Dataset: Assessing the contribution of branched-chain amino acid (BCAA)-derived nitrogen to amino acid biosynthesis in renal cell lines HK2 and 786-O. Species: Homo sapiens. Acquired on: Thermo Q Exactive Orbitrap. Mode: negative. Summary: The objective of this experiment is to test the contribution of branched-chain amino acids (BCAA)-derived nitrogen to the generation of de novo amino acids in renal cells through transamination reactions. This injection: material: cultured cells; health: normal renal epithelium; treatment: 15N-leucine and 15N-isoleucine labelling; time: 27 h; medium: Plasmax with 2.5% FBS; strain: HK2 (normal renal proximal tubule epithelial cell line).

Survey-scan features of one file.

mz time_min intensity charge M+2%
125.899 3.62 2.0e5 - -
249.048 3.64 4.9e5 1 -
147.045 3.64 1.2e5 - -
248.053 3.64 1.1e5 - -
201.012 3.64 1.1e5 - -
306.057 3.64 9.7e4 - -
236.952 3.64 7.1e4 - -
415.992 3.64 6.9e4 - -
219.143 3.64 5.7e4 - -
117.038 3.64 5.6e4 - -
314.929 3.64 5.4e4 - -
351.132 3.66 2.1e5 1 -
219.185 3.66 8.7e4 - -
375.999 3.66 7.7e4 - -
310.027 3.66 6.9e4 - -
239.039 3.66 6.4e4 - -
146.045 3.69 5.5e5 - -
135.066 3.69 4.5e5 1 -
338.036 3.69 2.0e5 1 -
204.063 3.69 1.9e5 1 -
91.040 3.69 1.1e5 - -
481.963 3.69 5.4e4 - -
129.032 3.71 3.1e5 - -
219.166 3.73 7.8e4 - -
105.936 3.75 5.9e5 - -
129.092 3.75 4.9e5 - -
135.066 3.75 3.7e5 - -
115.003 3.75 3.7e5 - -
126.905 3.77 1.1e5 - -
215.837 3.77 5.7e4 - -
129.038 3.80 3.1e5 - -
76.970 3.80 1.9e5 - -
315.095 3.80 7.7e4 - -
226.760 3.86 6.3e4 - -
361.945 3.86 5.1e4 - -
239.986 3.86 5.1e4 - -
129.032 3.88 6.0e5 1 -
213.012 3.88 2.2e5 - -
112.017 3.88 1.5e5 - -
190.009 3.88 7.2e4 - -
152.035 3.90 2.3e5 1 -
302.000 3.90 2.3e5 - -
150.017 3.90 2.2e5 - -
125.900 3.90 2.2e5 - -
156.006 3.90 2.1e5 - -
255.981 3.90 6.5e4 - -
295.973 3.90 6.1e4 - -
155.009 3.92 7.7e5 - -
111.020 3.92 7.1e5 1 -
138.019 3.92 6.4e5 - -
222.764 3.95 3.9e5 - -
176.817 3.95 3.4e5 - -
224.762 3.95 2.9e5 - -
180.812 3.95 2.1e5 - -
178.815 3.97 4.6e5 - -
220.766 3.97 1.4e5 - -
193.071 3.97 1.2e5 - -
176.056 3.97 7.2e4 - -
140.986 3.97 6.1e4 - -
182.810 3.97 5.1e4 - -
158.851 3.99 5.3e4 - -
131.090 4.01 6.2e4 - -
235.082 4.01 5.3e4 - -
219.139 4.03 5.1e4 - -
138.019 4.05 6.3e5 - -
154.947 4.07 6.4e5 - -
221.149 4.07 7.7e4 - -
195.044 4.09 5.5e4 - -
105.936 4.12 6.4e5 - -
208.028 4.12 3.7e5 - -
125.900 4.12 2.6e5 - -
76.970 4.12 2.2e5 - -
146.039 4.12 7.8e4 - -
144.030 4.12 7.2e4 - -
397.987 4.14 7.1e4 - -
103.015 4.14 6.0e4 - -
138.019 4.16 5.7e5 - -
216.061 4.16 5.3e4 - -
215.066 4.18 8.4e4 - -
285.157 4.18 8.4e4 - -
94.993 4.18 6.4e4 - -
136.863 4.18 5.5e4 - -
284.160 4.20 1.4e5 - -
146.051 4.20 5.8e4 - -
98.024 4.22 4.0e5 - -
76.970 4.22 2.6e5 - -
147.042 4.22 1.9e5 - -
171.076 4.22 1.3e5 - -
134.864 4.22 9.2e4 - -
348.090 4.22 7.5e4 - -
116.035 4.24 6.0e5 1 -
320.010 4.24 3.9e5 1 -
125.900 4.24 2.5e5 - -
187.072 4.24 1.2e5 - -
264.108 4.24 6.4e4 - -
121.029 4.27 7.1e5 - -
168.027 4.27 1.7e5 - -
104.035 4.27 1.4e5 - -
158.118 4.27 7.4e4 - -
119.035 4.27 6.6e4 - -
204.087 4.27 5.4e4 - -
231.023 4.29 5.8e5 - -
124.991 4.29 1.8e5 - -
132.867 4.29 1.7e5 - -
202.108 4.29 9.6e4 - -
315.080 4.29 8.7e4 - -
160.097 4.29 8.1e4 - -
144.975 4.31 2.7e5 - -
94.993 4.31 6.2e4 - -
160.061 4.33 1.9e5 - -
94.977 4.33 5.6e4 - -
170.996 4.37 5.1e5 - -
177.033 4.37 1.4e5 - -
334.026 4.37 9.8e4 - -
192.033 4.37 9.2e4 - -
189.040 4.37 7.8e4 - -
116.071 4.40 4.1e5 - -
264.160 4.42 6.4e4 - -
169.098 4.44 3.6e5 1 -
219.185 4.44 9.4e4 - -
411.089 4.44 6.5e4 - -
178.071 4.46 6.4e5 1 -
102.056 4.46 2.3e5 - -
86.024 4.46 5.8e4 - -
170.996 4.48 5.2e5 - -
95.980 4.48 3.3e5 - -
154.947 4.50 7.8e5 - -
138.019 4.50 6.5e5 - -
116.071 4.50 4.5e5 - -
173.957 4.50 4.1e5 - -
304.052 4.50 3.5e5 - -
305.049 4.50 2.4e5 - -
141.923 4.50 1.3e5 - -
167.057 4.50 1.0e5 - -
155.946 4.50 8.5e4 - -
183.015 4.50 8.1e4 - -
147.030 4.50 6.8e4 - -
143.915 4.50 6.7e4 - -
203.067 4.50 6.3e4 - -
109.052 4.50 5.7e4 - -
116.928 4.52 5.8e5 - -
176.056 4.52 1.1e5 - -
156.066 4.52 8.4e4 - -
170.079 4.55 1.1e5 - -
155.046 4.57 9.0e4 - -
283.163 4.57 8.2e4 - -
195.905 4.59 1.4e5 - -
214.070 4.59 9.8e4 - -
284.267 4.59 5.3e4 - -
148.043 4.61 6.1e5 - -
78.919 4.61 1.4e5 - -
164.035 4.63 1.6e5 - -
206.046 4.65 7.5e4 - -
146.965 4.67 5.7e5 - -
125.900 4.67 2.6e5 - -
292.891 4.67 7.0e4 - -
301.119 4.70 5.7e4 - -
94.993 4.70 5.3e4 - -
302.116 4.72 5.5e4 - -
233.021 4.74 1.2e5 - -
102.056 4.76 2.2e5 - -
322.008 4.78 2.0e5 - -
219.163 4.78 8.5e4 - -
319.076 4.78 7.0e4 - -
188.035 4.80 1.2e5 - -
121.050 4.80 1.0e5 - -
120.045 4.80 5.6e4 - -
272.921 4.80 5.3e4 - -
194.905 4.83 8.0e5 - -
105.936 4.83 6.5e5 - -
107.934 4.83 3.1e5 - -
144.975 4.83 2.8e5 - -
232.025 4.83 8.2e4 - -
94.993 4.83 5.5e4 - -
113.035 4.85 7.7e4 - -
100.040 4.87 5.6e4 - -
138.019 4.89 6.0e5 - -
157.025 4.89 1.2e5 - -
129.092 4.93 4.7e5 - -
125.899 4.98 2.3e5 - -
215.022 5.02 6.6e4 - -
151.025 5.04 5.5e5 - -
265.056 5.04 2.5e5 1 -
542.956 5.04 6.8e4 - -
424.171 5.04 5.1e4 - -
154.947 5.06 8.0e5 - -
225.064 5.06 7.0e5 1 -
283.077 5.06 2.1e5 - -
331.028 5.06 2.1e5 - -
371.020 5.06 1.5e5 1 -
436.992 5.06 1.5e5 - -
579.081 5.06 6.1e4 - -
203.090 5.06 5.8e4 - -
429.153 5.08 1.3e5 1 -
473.117 5.08 9.2e4 1 -
222.097 5.08 7.4e4 - -
204.079 5.08 5.9e4 - -
285.093 5.08 5.9e4 - -
414.169 5.11 5.4e4 - -
288.059 5.13 1.5e5 - -
